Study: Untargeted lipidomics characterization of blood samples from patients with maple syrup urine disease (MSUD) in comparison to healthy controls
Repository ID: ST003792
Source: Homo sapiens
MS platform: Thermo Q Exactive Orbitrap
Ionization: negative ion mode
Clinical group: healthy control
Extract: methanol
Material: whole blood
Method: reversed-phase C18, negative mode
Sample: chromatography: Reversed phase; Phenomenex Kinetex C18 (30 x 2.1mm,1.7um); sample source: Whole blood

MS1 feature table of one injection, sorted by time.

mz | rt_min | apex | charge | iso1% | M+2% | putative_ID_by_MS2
792.5527 | 3.33 | 2.0e6 | 1 | 52 | - |
730.5395 | 3.33 | 1.9e6 | 1 | 42 | - | PE 35:1, C40H78NO8P [M-H]-
802.5972 | 3.33 | 1.9e6 | 1 | 41 | - |
572.4815 | 3.33 | 1.7e6 | 1 | 40 | - |
536.5042 | 3.33 | 1.7e6 | 1 | 38 | - |
473.3848 | 3.33 | 7.6e5 | 1 | 34 | - |
855.6615 | 3.33 | 5.9e5 | - | - | - |
582.5105 | 3.33 | 5.7e5 | 1 | 33 | - | C35H68NO5-
597.4758 | 3.33 | 4.6e5 | - | - | - |
762.5440 | 3.33 | 4.5e5 | 1 | 42 | - |
674.5127 | 3.33 | 3.9e5 | - | - | - |
158.9743 | 3.33 | 3.8e5 | - | - | - |
700.5289 | 3.33 | 1.6e7 | 1 | 45 | 11 | C39H76NO7P [M-H]-
820.6072 | 3.33 | 1.1e7 | 1 | 52 | 15 |
817.6445 | 3.33 | 8.4e6 | 1 | 53 | 15 |
774.5445 | 3.33 | 7.2e6 | 1 | 50 | - |
1395.8723 | 3.33 | 4.8e6 | 1 | 82 | - |
1369.8569 | 3.33 | 4.2e6 | 1 | 82 | 36 |
854.6274 | 3.33 | 2.0e6 | 1 | 49 | - |
1335.8514 | 3.33 | 1.8e6 | 1 | 72 | - |
1309.8348 | 3.33 | 1.5e6 | 1 | 73 | - |
858.6228 | 3.33 | 4.2e5 | - | - | - |
750.5444 | 3.35 | 5.7e7 | 1 | 49 | 13 |
846.6231 | 3.35 | 2.6e7 | 1 | 55 | 15 |
843.6599 | 3.35 | 1.2e7 | 1 | 53 | - |
830.6271 | 3.35 | 7.8e5 | - | - | - |
896.6371 | 3.35 | 6.9e5 | 1 | 53 | 23 | C50H91NO10P-
395.3891 | 3.35 | 4.3e5 | 1 | 30 | - |
595.5420 | 3.37 | 2.5e7 | - | - | - |
744.5552 | 3.37 | 2.0e7 | 1 | 48 | 11 |
869.6755 | 3.37 | 1.9e7 | 1 | 54 | - |
776.5595 | 3.37 | 8.0e6 | 1 | 48 | - | C45H80NO7P [M-H]-
726.5446 | 3.37 | 6.7e6 | 1 | 46 | - |
794.5705 | 3.37 | 2.7e6 | 1 | 56 | 17 | PE 40:4, C45H82NO8P [M-H]-
872.6344 | 3.37 | 1.4e6 | 1 | 48 | - |
764.5600 | 3.37 | 1.2e6 | - | - | - | C44H80NO7P [M-H]-
1192.7937 | 3.37 | 9.0e5 | 1 | 66 | - |
1383.8715 | 3.37 | 8.0e5 | 1 | 86 | - |
581.5265 | 3.37 | 6.9e5 | - | - | - |
795.6385 | 3.37 | 5.5e5 | 1 | 58 | - |
610.5415 | 3.37 | 4.8e5 | 1 | 39 | - |
1166.7774 | 3.37 | 4.2e5 | - | - | - |
857.6757 | 3.40 | 7.8e6 | 1 | 52 | - |
831.6610 | 3.40 | 4.4e6 | 1 | 49 | - |
806.6285 | 3.40 | 1.9e6 | 1 | 44 | - |
1048.7582 | 3.40 | 1.5e6 | 1 | 74 | 25 |
627.5322 | 3.40 | 1.5e6 | - | - | - |
770.5702 | 3.40 | 1.3e6 | 1 | 55 | 28 | PE 38:2, C43H82NO8P [M-H]-
675.5204 | 3.40 | 1.2e6 | 1 | 43 | - |
889.7011 | 3.40 | 9.3e5 | 1 | 52 | - | C49H98N2O9P-
547.4219 | 3.40 | 5.0e5 | - | - | - |
767.6073 | 3.40 | 4.9e5 | - | - | - |
887.6857 | 3.40 | 4.1e5 | 1 | 55 | - |
778.5756 | 3.42 | 2.2e7 | 1 | 50 | 19 |
1397.8876 | 3.42 | 1.1e7 | 1 | 78 | 36 |
624.5570 | 3.42 | 4.4e6 | - | - | - |
1337.8658 | 3.42 | 3.8e6 | 1 | 72 | 32 |
1030.7407 | 3.42 | 1.9e6 | - | - | - |
755.5816 | 3.42 | 1.4e6 | - | - | - |
1423.9041 | 3.42 | 4.2e5 | - | - | - |
882.6590 | 3.42 | 3.5e5 | - | - | - |
802.5749 | 3.42 | 3.5e5 | - | - | - |
871.6911 | 3.44 | 8.7e7 | 1 | 54 | - |
845.6755 | 3.44 | 4.5e7 | 1 | 53 | 15 |
728.5602 | 3.44 | 1.9e7 | 1 | 46 | 14 | C41H80NO7P [M-H]-
677.5361 | 3.44 | 5.4e6 | 1 | 45 | - |
651.5207 | 3.44 | 4.0e6 | 1 | 40 | - |
769.6229 | 3.44 | 2.9e6 | 1 | 46 | - |
797.6522 | 3.44 | 2.6e6 | 1 | 56 | - |
754.5721 | 3.44 | 1.4e6 | - | - | - |
804.5906 | 3.44 | 1.4e6 | 1 | 54 | - | C47H84NO7P [M-H]-
771.6368 | 3.44 | 1.4e6 | 1 | 53 | - |
627.5763 | 3.44 | 8.0e5 | - | - | - |
743.6073 | 3.44 | 6.7e5 | 1 | 39 | 10 |
1076.7881 | 3.44 | 3.8e5 | - | - | - |
821.6311 | 3.44 | 3.7e5 | - | - | - |
1026.7736 | 3.44 | 3.2e5 | - | - | - |
623.5733 | 3.46 | 2.9e7 | 1 | 43 | - |
626.5481 | 3.46 | 2.8e6 | - | - | - |
1194.8090 | 3.46 | 1.9e6 | 1 | 70 | 25 |
897.7069 | 3.46 | 1.9e6 | 1 | 66 | - |
609.5576 | 3.46 | 1.2e6 | - | - | - |
953.6943 | 3.46 | 5.1e5 | 1 | 58 | - | C51H99N2NaO10P-
1411.9043 | 3.46 | 3.7e5 | - | - | - |
859.6912 | 3.48 | 2.1e7 | 1 | 52 | 15 | SM 42:1;O2, C47H95N2O6P [M+HCOO]-
653.5365 | 3.48 | 7.8e6 | 1 | 43 | - |
885.7071 | 3.48 | 3.0e6 | 1 | 50 | - |
1032.7561 | 3.48 | 1.3e6 | 1 | 59 | - |
1425.9195 | 3.48 | 1.2e6 | 1 | 99 | - |
972.7334 | 3.48 | 3.8e5 | - | - | - |
638.5729 | 3.48 | 3.4e5 | - | - | - |
704.6200 | 3.50 | 2.0e7 | 1 | 48 | - |
678.6044 | 3.50 | 7.9e6 | 1 | 46 | - |
679.5520 | 3.50 | 7.8e6 | 1 | 44 | - |
652.5886 | 3.50 | 3.8e6 | 1 | 44 | 23 |
644.5982 | 3.50 | 2.2e6 | 1 | 45 | - |
690.6042 | 3.50 | 1.3e6 | 1 | 54 | - |
756.5902 | 3.50 | 1.2e6 | 1 | 48 | 19 |
618.5823 | 3.50 | 9.4e5 | - | - | - |
806.6068 | 3.50 | 9.0e5 | 1 | 50 | - |
